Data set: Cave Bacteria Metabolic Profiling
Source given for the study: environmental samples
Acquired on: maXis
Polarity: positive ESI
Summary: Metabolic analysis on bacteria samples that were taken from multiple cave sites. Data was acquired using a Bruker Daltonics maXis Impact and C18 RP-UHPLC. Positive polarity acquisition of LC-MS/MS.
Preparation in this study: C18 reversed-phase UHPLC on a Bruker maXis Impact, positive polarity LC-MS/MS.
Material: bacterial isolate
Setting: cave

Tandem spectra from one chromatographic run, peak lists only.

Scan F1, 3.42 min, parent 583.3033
583.3032 999
525.2944 122
156.0139 71
526.2999 62
322.9805 31
358.9980 31
285.0212 30
377.0062 29
379.0019 27
527.3138 26
422.9902 26
423.2397 23
580.5052 23
451.2386 23

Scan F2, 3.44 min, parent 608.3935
133.0877 999
89.0620 728
172.1010 651
340.9803 534
186.1094 438
177.1152 418
551.1816 314
487.5235 306
502.5426 302
473.9951 298
605.2681 298
372.2023 290
309.1948 287
358.9903 287

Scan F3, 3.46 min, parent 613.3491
613.3510 999
611.2557 53
186.1133 45
358.9987 28
249.0213 27
449.5215 24
455.2419 24
133.0945 23
198.9200 23
135.1110 23
420.0639 23
349.7043 22
443.7327 21
571.7546 21

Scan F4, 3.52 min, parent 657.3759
657.3750 999
418.0614 67
211.1434 62
408.4442 59
249.1559 57
380.0509 55
475.2201 55
171.1093 53
415.1685 53
417.9842 53
492.9938 53
458.9132 52
547.6585 52
405.3807 51

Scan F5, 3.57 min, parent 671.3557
671.3578 999
636.5774 124
181.1007 110
384.4582 107
664.9729 107
561.3640 105
483.5635 104
498.2557 102
296.9107 98
394.9667 98
664.2913 95
360.1332 93
432.2797 93
519.1923 93

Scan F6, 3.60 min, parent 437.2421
437.2408 999
87.0450 156
395.2073 136
292.9402 135
298.7731 130
172.0986 123
86.1017 115
151.1571 115
274.0660 115
227.0257 108
253.0901 108
260.1624 108
228.9556 106
330.1352 106

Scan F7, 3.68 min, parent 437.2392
437.2422 999
172.0972 165
331.2164 134
211.1474 132
91.0551 114
326.7268 112
166.1555 111
374.3825 103
414.1961 102
128.0720 101
238.1412 101
298.8002 101
129.1066 93
186.1181 93

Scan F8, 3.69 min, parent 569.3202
569.3177 999
98.0668 155
567.2988 155
399.3033 138
433.9374 137
321.8907 130
94.9134 121
129.1032 121
184.9836 118
197.1264 118
207.1127 118
381.1048 118
513.7520 118
180.1171 114

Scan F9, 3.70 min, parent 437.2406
437.2384 999
110.0705 139
97.9703 138
211.1469 115
390.8440 109
268.0601 106
202.1059 101
321.9482 101
163.0009 96
106.0947 94
291.2172 94
302.7610 94
231.1259 91
423.7410 90

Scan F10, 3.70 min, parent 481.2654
481.2657 999
253.1528 116
169.0995 111
335.0938 111
155.0948 102
252.9315 102
248.9074 100
239.9142 99
399.1521 98
179.9836 96
434.9812 96
140.0720 95
205.9984 92
327.1903 86

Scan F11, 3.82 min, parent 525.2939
525.2941 999
156.1389 111
367.0991 95
296.9202 86
183.1605 85
357.8913 85
291.8317 79
211.0694 78
349.2275 78
421.9877 75
205.1279 73
183.0717 72
339.3357 72
130.0955 71

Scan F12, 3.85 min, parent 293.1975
230.1098 999
212.0988 874
248.1207 463
194.0877 423
171.0710 184
175.0666 158
213.1036 140
189.0813 128
202.1313 108
231.1138 99
193.1271 98
157.0581 96
195.0909 92
239.1125 88

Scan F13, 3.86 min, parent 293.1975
230.1087 999
212.0975 867
194.0854 394
248.1186 275
231.1137 270
213.1041 240
211.1276 142
163.0273 135
175.1127 130
157.0569 129
171.0710 119
175.0640 119
207.0933 117
189.0829 115

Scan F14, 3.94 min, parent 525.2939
525.2925 999
186.1202 151
248.0075 150
313.1692 104
224.2478 98
452.9473 94
184.1458 90
369.9713 90
434.6505 88
522.9645 88
283.0519 86
309.1963 86
197.0615 83
277.1204 83

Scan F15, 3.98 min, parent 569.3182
569.3145 999
212.0935 224
245.0580 193
352.1335 162
293.1021 148
180.1459 144
218.0402 142
259.0753 142
167.0863 140
344.1409 140
347.2491 140
516.5881 140
562.8075 138
322.9818 136

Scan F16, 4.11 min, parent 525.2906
525.2942 999
172.0988 176
331.2117 155
136.0797 143
162.0955 143
327.4011 140
295.1744 136
481.2721 133
316.0209 131
368.1224 131
435.9085 131
398.9122 122
374.4191 120
116.0704 117

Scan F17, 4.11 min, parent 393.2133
393.2111 999
164.9296 306
95.0621 218
82.0659 215
100.9953 210
98.9755 190
131.0466 190
317.0996 190
270.9044 187
283.0698 185
87.0444 182
280.0595 177
119.0511 175
155.0446 175

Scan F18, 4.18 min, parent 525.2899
525.2900 999
101.0631 130
202.1045 126
158.0833 119
452.5020 117
441.1739 115
485.1323 114
135.0889 112
243.0390 112
84.0477 111
367.0969 111
392.2094 111
186.1414 109
278.9891 109

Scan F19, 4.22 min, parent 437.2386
437.2375 999
110.0720 212
172.0983 156
328.9705 155
97.9756 144
325.1025 142
207.0408 133
189.0434 128
212.0899 128
102.0546 125
233.1141 123
198.0470 119
359.1232 119
403.0989 119

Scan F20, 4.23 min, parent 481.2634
481.2628 999
254.0999 190
110.0730 157
97.0490 123
397.1542 113
344.9069 106
86.0973 103
179.0928 102
391.2619 91
410.9910 87
253.1257 86
464.9495 86
479.7587 86
81.0478 85

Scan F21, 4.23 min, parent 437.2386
437.2357 999
172.1021 114
241.0778 114
386.0811 113
129.1034 108
299.1966 96
110.0719 95
380.3029 92
373.6684 91
354.3736 83
232.0559 81
298.0150 81
144.9928 80
184.0182 80

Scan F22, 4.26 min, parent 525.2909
525.2912 999
211.1444 136
254.1485 106
254.0947 85
389.9541 85
130.0539 83
335.9402 83
418.2406 82
212.9941 80
359.0028 80
425.1595 77
129.0764 76
190.0451 76
215.9313 76

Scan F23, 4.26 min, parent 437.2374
437.2373 999
129.1022 133
240.0896 114
312.9922 98
434.2576 94
172.1023 90
296.0728 87
309.1498 85
130.0861 83
216.9988 83
357.0132 83
112.0911 82
318.9601 82
254.0947 81

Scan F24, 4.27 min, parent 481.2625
481.2646 999
359.2542 131
252.1529 117
187.9491 110
141.0728 108
418.7815 98
238.9409 95
209.1130 92
291.1985 92
388.6951 92
115.0872 91
146.9382 91
246.8373 91
294.9656 88

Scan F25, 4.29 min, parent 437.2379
437.2369 999
172.0956 192
245.0789 149
198.0750 131
127.9968 113
231.1636 113
337.1981 107
195.1150 101
242.9209 101
233.1097 98
110.0725 97
240.0820 97
268.0192 97
235.0726 92

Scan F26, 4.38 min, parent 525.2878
525.2880 999
441.1091 150
314.1384 113
329.0990 103
237.1090 100
295.6852 99
424.0518 99
486.9067 99
124.0756 98
178.1385 98
457.7838 96
432.4392 95
172.1018 94
343.4123 92

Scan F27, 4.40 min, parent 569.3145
569.3133 999
478.9089 212
401.7260 176
468.4612 151
304.8890 145
129.1053 144
122.0997 140
300.9968 140
156.0802 138
140.9850 130
473.7829 128
116.0712 126
190.9801 126
270.9848 124

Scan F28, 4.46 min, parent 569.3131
569.3180 999
410.3821 149
567.3024 146
541.8204 141
116.0742 139
360.2081 134
145.0500 132
269.0317 130
414.9977 130
319.1936 127
511.2227 123
129.1077 122
467.0471 122
212.1733 120

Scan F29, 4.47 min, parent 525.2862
525.2889 999
357.2146 86
384.2348 73
214.9181 72
392.9454 72
176.0620 71
305.0520 71
203.9218 70
437.1021 70
339.0172 69
501.7827 69
459.9980 68
136.0738 67
189.1247 67

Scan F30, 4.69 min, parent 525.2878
525.2878 999
301.0847 110
362.6934 92
459.1234 90
231.1200 87
110.0672 75
297.3720 73
139.0066 72
155.1176 72
187.0035 72
207.8946 71
288.0236 71
388.0384 71
128.9559 70
